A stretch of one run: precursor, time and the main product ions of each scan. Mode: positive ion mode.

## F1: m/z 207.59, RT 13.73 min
top, over 50%: 122.99; 122.00
high, 15 to 50%: 148.95
mid, 4 to 15%: 207.22; 203.60; 199.46; 188.91; 184.85; 184.11; 178.87; 165.55; 150.96; 121.22; 106.16; 104.95; 95.15
low, up to 4%: 195.91; 118.85

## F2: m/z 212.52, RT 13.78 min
top, over 50%: 212.19; 195.08
high, 15 to 50%: 210.56; 194.26; 177.03; 167.07; 148.22; 107.25
mid, 4 to 15%: 207.97; 204.04; 192.31; 189.53; 179.82; 166.47; 165.75; 153.10; 152.26; 145.11

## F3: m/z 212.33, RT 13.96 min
top, over 50%: 212.12; 199.89; 195.18
high, 15 to 50%: 201.05; 194.28; 193.42; 170.75; 111.11; 85.90
mid, 4 to 15%: 208.67; 197.22; 196.15; 191.34; 188.74; 183.21; 180.21; 176.90; 174.69

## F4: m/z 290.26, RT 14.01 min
top, over 50%: 290.22; 242.13
high, 15 to 50%: 272.18
mid, 4 to 15%: 273.46; 121.92; 118.17
low, up to 4%: 263.07; 243.37; 241.47; 213.77; 106.13

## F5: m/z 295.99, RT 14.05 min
top, over 50%: 279.12; 278.25
high, 15 to 50%: 260.97
mid, 4 to 15%: 296.10; 286.81; 277.13; 272.93; 243.22; 242.61; 237.31; 169.91; 159.14
low, up to 4%: 259.32; 195.15; 167.86; 153.13

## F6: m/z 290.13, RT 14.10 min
top, over 50%: 290.10; 242.14
high, 15 to 50%: 271.96; 254.38; 121.91
mid, 4 to 15%: 275.17; 273.23; 272.57; 266.65; 265.81; 262.23; 246.01; 233.93; 216.03; 160.77; 118.04
low, up to 4%: 282.96; 241.43

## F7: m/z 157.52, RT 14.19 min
top, over 50%: 147.66; 129.95; 106.89
high, 15 to 50%: 157.80; 140.94; 124.77
mid, 4 to 15%: 138.81; 128.85; 101.91
low, up to 4%: 139.84; 131.05

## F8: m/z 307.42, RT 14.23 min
top, over 50%: 288.88
high, 15 to 50%: 303.54; 291.32; 290.00; 278.34; 276.33; 271.06; 261.59; 250.07; 220.22; 219.08; 194.17; 161.03
mid, 4 to 15%: 305.68; 302.44; 300.90; 298.59; 246.80

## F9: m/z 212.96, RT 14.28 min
top, over 50%: 166.62
high, 15 to 50%: 213.11; 207.58; 195.06; 176.78; 165.90; 94.03
mid, 4 to 15%: 209.93; 206.18; 204.10; 203.01; 201.22; 194.07; 189.80; 188.83; 184.51; 181.52; 170.06

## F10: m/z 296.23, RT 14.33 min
top, over 50%: 279.09
high, 15 to 50%: 278.13; 261.17
mid, 4 to 15%: 296.51; 260.43; 243.08; 233.10
low, up to 4%: 277.15; 170.15; 121.04; 108.95

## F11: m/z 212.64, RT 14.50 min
top, over 50%: 212.43; 194.98; 166.72
high, 15 to 50%: 209.62; 207.01; 204.45; 199.45; 197.13; 195.72; 193.47; 188.79; 171.17; 168.17; 156.62; 152.72; 137.46; 135.27; 94.00

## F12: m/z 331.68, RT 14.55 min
top, over 50%: 313.17; 302.68; 295.08
high, 15 to 50%: 327.59; 325.88; 314.06; 278.10; 277.19; 276.29; 268.12; 245.25; 203.00; 187.77; 184.82; 171.83; 158.95
mid, 4 to 15%: 296.04; 288.02

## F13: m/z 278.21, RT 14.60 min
top, over 50%: 166.08
high, 15 to 50%: 278.14
mid, 4 to 15%: 261.12; 167.05; 151.10

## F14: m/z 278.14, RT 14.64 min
top, over 50%: 166.08
high, 15 to 50%: 278.11
mid, 4 to 15%: 261.01; 151.11
low, up to 4%: 165.09

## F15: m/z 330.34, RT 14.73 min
top, over 50%: 312.13; 294.03
high, 15 to 50%: 317.25; 313.09; 295.03; 276.01; 259.22; 188.04; 185.99; 157.89; 156.06
mid, 4 to 15%: 302.74; 202.12; 195.95; 187.37; 185.05; 179.73; 171.16

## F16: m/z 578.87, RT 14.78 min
top, over 50%: 579.22; 560.38; 542.01; 533.20; 488.58; 448.63; 406.57; 342.72
high, 15 to 50%: 551.00; 536.92; 528.58; 509.12; 505.53; 492.04; 461.15; 363.91; 336.50; 324.26

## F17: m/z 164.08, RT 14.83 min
top, over 50%: 106.86
high, 15 to 50%: 151.48; 121.87; 88.90
mid, 4 to 15%: 164.13; 152.38; 147.27; 145.02; 141.96; 140.99; 135.24; 132.14; 129.83; 107.85; 100.91; 99.27
low, up to 4%: 148.82; 135.96

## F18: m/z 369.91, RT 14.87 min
top, over 50%: 369.91; 364.91; 352.13; 351.05; 322.89
high, 15 to 50%: 359.05; 352.85; 346.10; 342.70; 340.85; 333.87; 332.99; 317.87; 312.77; 309.11; 291.15; 267.83; 253.69

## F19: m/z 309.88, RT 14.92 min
top, over 50%: 291.93
high, 15 to 50%: 292.98; 290.99
mid, 4 to 15%: 274.03; 263.87; 223.70; 212.20; 210.97; 173.09; 158.86; 155.94
low, up to 4%: 282.60; 268.53; 219.68; 163.05

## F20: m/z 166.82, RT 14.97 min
top, over 50%: 166.73; 125.79
high, 15 to 50%: 143.59
mid, 4 to 15%: 151.08; 125.05
low, up to 4%: 142.58; 141.71

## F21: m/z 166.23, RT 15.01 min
top, over 50%: 166.50; 125.78
high, 15 to 50%: 151.19; 143.58
mid, 4 to 15%: 152.16; 136.68; 107.17
low, up to 4%: 109.94

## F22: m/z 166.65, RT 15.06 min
top, over 50%: 166.56; 143.49; 125.76
mid, 4 to 15%: 161.06; 151.09
low, up to 4%: 120.06

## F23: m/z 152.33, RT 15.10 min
top, over 50%: 152.62; 128.81; 127.65
high, 15 to 50%: 146.72; 135.07; 129.79; 110.94; 110.12; 108.07; 88.68; 57.11
mid, 4 to 15%: 140.27; 137.08; 133.96; 125.09; 111.97; 107.26; 106.13

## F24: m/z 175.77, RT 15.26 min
top, over 50%: 151.77; 147.89; 133.99
high, 15 to 50%: 175.58; 172.09; 165.81; 163.22; 162.32; 159.30; 157.84; 157.02; 146.90; 133.32; 87.02
mid, 4 to 15%: 134.97; 104.92; 94.29; 88.02

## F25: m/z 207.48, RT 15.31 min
top, over 50%: 122.99; 122.03
mid, 4 to 15%: 191.58; 189.96; 189.04; 184.88; 148.97; 106.16
low, up to 4%: 179.31; 162.12; 104.91

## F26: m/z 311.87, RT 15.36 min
top, over 50%: 294.17
high, 15 to 50%: 293.48; 197.94; 178.95
mid, 4 to 15%: 311.55; 282.66; 281.39; 277.05; 220.95; 185.34; 167.02; 165.03
low, up to 4%: 301.59; 287.52; 240.19; 211.97; 195.98; 170.27

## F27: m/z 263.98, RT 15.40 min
top, over 50%: 152.10
high, 15 to 50%: 264.10; 247.00
mid, 4 to 15%: 234.05; 217.64
low, up to 4%: 257.71; 165.31

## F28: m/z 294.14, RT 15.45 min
top, over 50%: 277.13
high, 15 to 50%: 276.26; 259.12
mid, 4 to 15%: 294.24
low, up to 4%: 210.01; 170.13

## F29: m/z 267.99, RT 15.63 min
top, over 50%: 268.17; 248.89
high, 15 to 50%: 251.06; 250.07; 244.70; 235.82; 231.15
mid, 4 to 15%: 266.13; 256.81; 243.51; 232.89; 227.29; 224.24; 214.41; 204.41; 180.93; 168.66; 149.34

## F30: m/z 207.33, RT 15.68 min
top, over 50%: 122.00
high, 15 to 50%: 123.00
mid, 4 to 15%: 121.33; 105.19
low, up to 4%: 162.28; 148.95

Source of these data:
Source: Synalissa symphorea
Instrument: Ion Trap LC/MS Thermo
Study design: Total extract of the cyanolichen Synalissa symphorea analysed by LC-MS in positive mode. A single sample with no comparison groups.
Preparation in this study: Total lichen extract; LC-MS on a Thermo ion trap, positive ion mode.
Material: lichen total extract
Method: ion trap LC-MS, positive mode
Study: synalissa Extract positive mode
